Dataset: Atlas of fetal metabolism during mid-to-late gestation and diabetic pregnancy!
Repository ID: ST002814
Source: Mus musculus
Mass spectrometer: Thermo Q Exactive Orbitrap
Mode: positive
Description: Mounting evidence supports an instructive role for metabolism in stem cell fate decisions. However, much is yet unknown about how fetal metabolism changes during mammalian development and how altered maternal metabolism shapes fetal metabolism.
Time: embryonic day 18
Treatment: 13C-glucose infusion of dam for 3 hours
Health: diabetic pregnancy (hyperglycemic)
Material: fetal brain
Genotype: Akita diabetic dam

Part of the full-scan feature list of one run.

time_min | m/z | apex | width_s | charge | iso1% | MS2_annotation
8.64 | 569.0528 | 5.5e5 | 22 | 1 | 18 |
8.64 | 710.0712 | 2.7e5 | 19 | 1 | 20 |
8.69 | 142.0257 | 2.5e7 | 25 | 1 | 0 |
8.69 | 156.0761 | 4.8e6 | 65 | 1 | 7 | C6H9N3O2 [M+H]+
8.69 | 325.0906 | 3.1e5 | 25 | 1 | 8 |
8.74 | 283.0439 | 3.8e6 | 22 | 1 | 5 | C4H17N2O8P2+
8.74 | 424.0621 | 1.4e6 | 22 | 1 | 7 |
8.74 | 353.1122 | 9.5e5 | 28 | 1 | 10 |
8.74 | 565.0807 | 5.7e5 | 19 | 1 | 10 |
8.74 | 143.0291 | 5.7e5 | 22 | - | - |
8.74 | 706.0994 | 2.9e5 | 13 | 1 | 10 |
8.74 | 142.0435 | 2.2e5 | 19 | - | - |
8.80 | 164.0075 | 3.3e5 | 34 | - | - |
8.85 | 223.0736 | 5.3e5 | 25 | 1 | 9 |
8.90 | 268.1012 | 3.6e5 | 25 | 1 | 10 | C9H18NO8+
8.95 | 338.0744 | 2.7e5 | 22 | 1 | 11 |
9.00 | 324.0573 | 4.4e5 | 25 | 1 | 10 |
9.05 | 308.0893 | 5.2e6 | 40 | - | - |
9.05 | 310.0851 | 2.3e5 | 34 | 1 | 12 |
9.11 | 203.0517 | 8.5e6 | 21 | 1 | 7 |
9.11 | 198.0964 | 3.5e6 | 18 | 1 | 7 |
9.11 | 244.0780 | 2.4e6 | 21 | 1 | 8 |
9.11 | 171.1120 | 1.8e6 | 53 | 1 | 8 | C8H15N2O2+
9.11 | 447.0652 | 1.3e6 | 18 | 1 | 12 |
9.11 | 383.1138 | 1.0e6 | 18 | 1 | 13 |
9.11 | 279.0461 | 5.2e5 | 15 | 1 | 6 |
9.11 | 120.0652 | 4.6e5 | 37 | 1 | 5 |
9.11 | 212.0899 | 4.2e5 | 75 | - | - |
9.11 | 219.0254 | 3.6e5 | 18 | 1 | 6 |
9.11 | 402.0540 | 2.2e5 | 25 | 1 | 22 |
9.16 | 212.0940 | 2.6e7 | 134 | 1 | 7 | C7H18NO4S+
9.16 | 243.0252 | 3.3e5 | 22 | 1 | 23 |
9.16 | 617.9456 | 2.2e5 | 34 | - | - |
9.21 | 261.0357 | 6.9e5 | 19 | 1 | 20 |
9.21 | 126.1022 | 5.9e5 | 28 | 1 | 7 | C6H12N3+
9.21 | 194.0837 | 5.7e5 | 612 | 1 | 9 |
9.21 | 191.0654 | 4.4e5 | 19 | 1 | 10 |
9.21 | 283.0175 | 2.5e5 | 22 | 1 | 23 |
9.26 | 273.0355 | 2.5e5 | 18 | - | - |
9.36 | 291.1283 | 3.2e5 | 19 | - | - |
9.41 | 584.0857 | 3.5e5 | 16 | 1 | 51 |
9.52 | 205.1538 | 6.5e5 | 22 | 1 | 10 |
9.52 | 405.0071 | 3.1e5 | 25 | 1 | 11 |
9.57 | 508.0005 | 4.5e6 | 22 | 1 | 13 |
9.57 | 422.0336 | 7.8e5 | 22 | 1 | 12 |
9.57 | 364.0631 | 5.0e5 | 19 | 1 | 14 |
9.57 | 525.0268 | 2.8e5 | 19 | 1 | 13 |
9.63 | 570.9959 | 1.2e6 | 22 | 1 | 29 |
9.63 | 529.9677 | 6.4e5 | 22 | 1 | 25 |
9.63 | 709.9311 | 5.0e5 | 41 | 1 | 3 |
9.63 | 621.4408 | 4.5e5 | 28 | - | - |
9.63 | 710.0742 | 4.4e5 | 44 | - | - |
9.63 | 239.1378 | 4.3e5 | 593 | - | - | C12H19N2O3+
9.63 | 709.7879 | 3.2e5 | 44 | - | - |
9.63 | 710.2175 | 3.0e5 | 47 | - | - |
9.63 | 710.3607 | 2.1e5 | 44 | - | - |
9.68 | 278.0621 | 9.5e5 | 22 | 1 | 19 |
9.68 | 243.0728 | 6.9e5 | 35 | - | - |
9.68 | 261.0356 | 6.0e5 | 22 | 1 | 18 |
9.68 | 621.3155 | 4.4e5 | 44 | 1 | 4 |
9.68 | 242.6407 | 3.8e5 | 19 | 2 | 23 |
9.68 | 621.5661 | 3.1e5 | 41 | - | - |
9.68 | 621.1902 | 2.9e5 | 44 | 2 | 73 |
9.68 | 225.0147 | 2.8e5 | 19 | 1 | 22 |
9.83 | 175.1434 | 2.6e6 | 25 | 1 | 8 | C8H19N2O2+
9.89 | 305.0962 | 2.0e7 | 16 | 1 | 13 |
9.89 | 148.0598 | 1.7e6 | 16 | 1 | 7 | C5H9NO4 [M+H]+
9.89 | 609.1854 | 7.5e5 | 16 | 1 | 27 |
9.89 | 626.2119 | 3.2e5 | 16 | - | - |
9.89 | 336.1382 | 2.7e5 | 19 | 1 | 14 |
9.89 | 287.0859 | 2.5e5 | 16 | 1 | 14 |
9.94 | 631.1672 | 3.4e6 | 16 | 1 | 27 | C22H32N4NaO16+
9.94 | 327.0781 | 2.2e6 | 22 | 1 | 12 | C11H16N2NaO8+
9.94 | 408.1591 | 1.6e6 | 19 | 1 | 17 | C15H26N3O10+
9.94 | 475.2010 | 4.1e5 | 22 | 1 | 18 |
9.99 | 404.0233 | 3.6e5 | 19 | 1 | 11 |
10.05 | 343.0519 | 4.8e5 | 25 | 1 | 14 |
10.05 | 538.1650 | 4.0e5 | 25 | 1 | 22 |
10.05 | 366.1487 | 3.8e5 | 22 | 1 | 18 |
10.10 | 147.1121 | 2.1e5 | 22 | - | - |
10.15 | 613.1561 | 6.9e6 | 16 | 1 | 28 |
10.15 | 307.0816 | 1.8e6 | 16 | 2 | 25 |
10.15 | 635.1386 | 4.7e5 | 22 | 1 | 26 |
10.26 | 104.1069 | 7.1e6 | 10 | - | - |
10.31 | 203.1494 | 2.1e6 | 26 | 1 | 9 | C8H19N4O2+
10.31 | 273.1464 | 2.1e5 | 22 | 1 | 9 |
10.36 | 263.0859 | 2.6e5 | 20 | 1 | 10 |
10.42 | 104.1069 | 1.7e7 | 27 | 1 | 0 | C5H14NO [M]+
10.42 | 105.1102 | 9.5e5 | 27 | 1 | 2 |
10.65 | 444.0291 | 5.1e5 | 24 | 1 | 12 |
10.71 | 501.9997 | 5.4e5 | 24 | 1 | 12 |
10.71 | 210.0600 | 2.4e5 | 20 | - | - |
10.76 | 215.0150 | 4.7e5 | 20 | - | - |
10.76 | 217.0218 | 2.7e5 | 20 | - | - |
10.76 | 216.0184 | 2.4e5 | 20 | - | - |
11.04 | 189.1589 | 5.3e6 | 20 | 1 | 10 | C9H21N2O2+
11.04 | 103.0866 | 3.3e5 | 27 | - | - |
11.10 | 191.1381 | 7.3e5 | 23 | 1 | 9 |
11.21 | 133.0966 | 3.2e6 | 28 | 1 | 10 |
11.21 | 116.0704 | 8.0e5 | 28 | 1 | 9 | C5H9NO2 [M+H]+
11.21 | 115.0864 | 2.9e5 | 24 | 1 | 8 |
11.61 | 189.1338 | 4.3e5 | 28 | 1 | 7 | C7H17N4O2+
11.73 | 161.1277 | 4.2e6 | 24 | 1 | 7 | N-Methyllysine, C7H16N2O2 [M+H]+
12.31 | 169.0940 | 1.0e6 | 17 | - | - | C6H14N2NaO2+
12.31 | 191.0758 | 2.5e5 | 17 | - | - |
12.37 | 358.1986 | 2.4e6 | 27 | 1 | 14 |
12.37 | 293.2167 | 8.3e5 | 13 | 1 | 13 |
12.37 | 147.1304 | 2.3e5 | 23 | 1 | 8 |
12.37 | 147.1068 | 2.1e5 | 33 | - | - |
12.42 | 147.1121 | 3.5e7 | 27 | 1 | 7 |
12.42 | 130.0858 | 2.1e6 | 27 | 1 | 8 | C6H12NO2+
12.48 | 147.0924 | 3.3e5 | 17 | 1 | 9 |
12.48 | 148.1092 | 2.8e5 | 30 | 1 | 6 |
12.48 | 147.1058 | 2.7e5 | 27 | - | - |
12.48 | 147.1182 | 2.7e5 | 27 | - | - |
12.48 | 191.1017 | 2.1e5 | 27 | 1 | 8 |
12.53 | 322.0750 | 1.6e7 | 20 | 1 | 12 | C11H16NO10+
12.53 | 468.1799 | 5.5e6 | 17 | 1 | 20 |
12.53 | 304.0646 | 5.6e5 | 23 | 1 | 13 |
12.53 | 660.1694 | 4.9e5 | 20 | 1 | 24 |
12.53 | 789.2476 | 2.7e5 | 17 | 1 | 33 |
12.53 | 339.1014 | 2.4e5 | 20 | 1 | 18 |
12.59 | 665.1250 | 1.1e6 | 20 | 1 | 24 |
12.59 | 360.0306 | 3.4e5 | 23 | 1 | 13 |
12.59 | 425.1377 | 2.9e5 | 20 | 1 | 20 |
12.64 | 246.1800 | 3.0e6 | 23 | 1 | 12 | C11H24N3O3+
12.64 | 344.0568 | 1.8e6 | 30 | 1 | 12 | C11H15NNaO10+
12.64 | 555.1438 | 3.4e5 | 23 | 1 | 23 |
12.64 | 251.1588 | 2.2e5 | 26 | - | - |
12.91 | 386.2046 | 2.8e5 | 27 | 1 | 16 |
12.97 | 175.1181 | 2.3e7 | 33 | 1 | 9 | Arginine, C6H14N4O2 [M+H]+
12.97 | 176.1157 | 3.3e5 | 30 | 1 | 5 |
13.03 | 197.1000 | 3.1e5 | 24 | 1 | 8 | C6H14N4NaO2+
13.26 | 137.0704 | 3.3e5 | 27 | 1 | 6 | C7H9N2O+
13.60 | 189.1338 | 3.2e6 | 27 | 1 | 7 | Homoarginine, C7H16N4O2 [M+H]+
13.88 | 257.9314 | 2.8e5 | 28 | - | - |
18.29 | 234.0759 | 6.1e5 | 370 | 1 | 7 |
18.34 | 234.9166 | 6.3e5 | 34 | 1 | 2 |
18.34 | 296.9164 | 3.6e5 | 34 | 1 | 4 |
18.34 | 274.9087 | 3.3e5 | 34 | - | - |
18.34 | 318.8983 | 3.0e5 | 34 | 1 | 3 |
18.40 | 128.9530 | 3.0e6 | 24 | 1 | 1 |
18.40 | 168.9452 | 1.6e6 | 27 | 1 | 1 |
18.63 | 144.9267 | 1.7e6 | 24 | 1 | 1 |
18.63 | 184.9191 | 4.4e5 | 17 | - | - |
18.63 | 171.1483 | 2.7e5 | 176 | - | - |
18.69 | 94.9296 | 4.7e5 | 10 | - | - |
18.75 | 200.8929 | 3.8e5 | 31 | - | - |
18.80 | 94.9296 | 2.3e6 | 10 | - | - |
18.80 | 78.9559 | 4.9e5 | 34 | - | - |
18.86 | 138.9188 | 6.8e5 | 14 | - | - |
18.91 | 160.9006 | 3.2e6 | 28 | 1 | 1 |
18.91 | 216.8667 | 5.4e5 | 31 | - | - |
18.91 | 260.8562 | 2.8e5 | 28 | - | - |
18.97 | 176.8744 | 5.8e6 | 27 | 1 | 1 |
18.97 | 94.9296 | 2.9e6 | 21 | - | - |
18.97 | 276.8300 | 5.3e5 | 24 | 1 | 2 |
18.97 | 96.9277 | 4.5e5 | 27 | - | - |
18.97 | 232.8405 | 3.0e5 | 24 | - | - |
18.97 | 298.8118 | 2.8e5 | 27 | - | - |
18.97 | 338.8300 | 2.8e5 | 24 | 1 | 3 |
19.03 | 250.0496 | 1.8e6 | 76 | 1 | 7 | C7H17KNO4S+
20.06 | 144.9268 | 2.1e5 | 38 | - | - |
21.28 | 171.1483 | 2.5e5 | 35 | - | - |
21.97 | 171.1483 | 2.4e5 | 21 | - | - |
22.88 | 276.1943 | 5.6e5 | 20 | 1 | 20 | C17H26NO2+
22.88 | 279.1576 | 3.2e5 | 20 | 1 | 16 |
22.94 | 212.0939 | 1.3e7 | 213 | 1 | 7 | C7H18NO4S+
22.94 | 228.1947 | 9.7e5 | 20 | 1 | 13 | C13H26NO2+
22.94 | 234.0759 | 8.2e5 | 44 | 1 | 6 |
22.94 | 313.1417 | 7.7e5 | 20 | 1 | 20 |
22.94 | 194.0837 | 6.5e5 | 203 | 1 | 8 |
22.94 | 400.2420 | 2.7e5 | 27 | 1 | 22 |
22.94 | 149.0227 | 2.3e5 | 23 | 1 | 9 | C8H5O3+
22.99 | 237.1949 | 2.8e5 | 23 | 1 | 15 |
22.99 | 338.3397 | 2.8e5 | 20 | 1 | 22 | FA 22:1 amide, C22H43NO [M+H]+
23.16 | 202.1792 | 5.8e5 | 38 | 1 | 12 | 4-Hydroxy-1-(2-hydroxyethyl)-2,2,6,6-tetramethylpiperidine, C11H23NO2 [M+H]+
23.16 | 274.2724 | 3.7e5 | 21 | 1 | 15 |
23.16 | 246.2414 | 2.3e5 | 17 | 1 | 15 |
25.14 | 171.1483 | 3.6e5 | 201 | - | - |
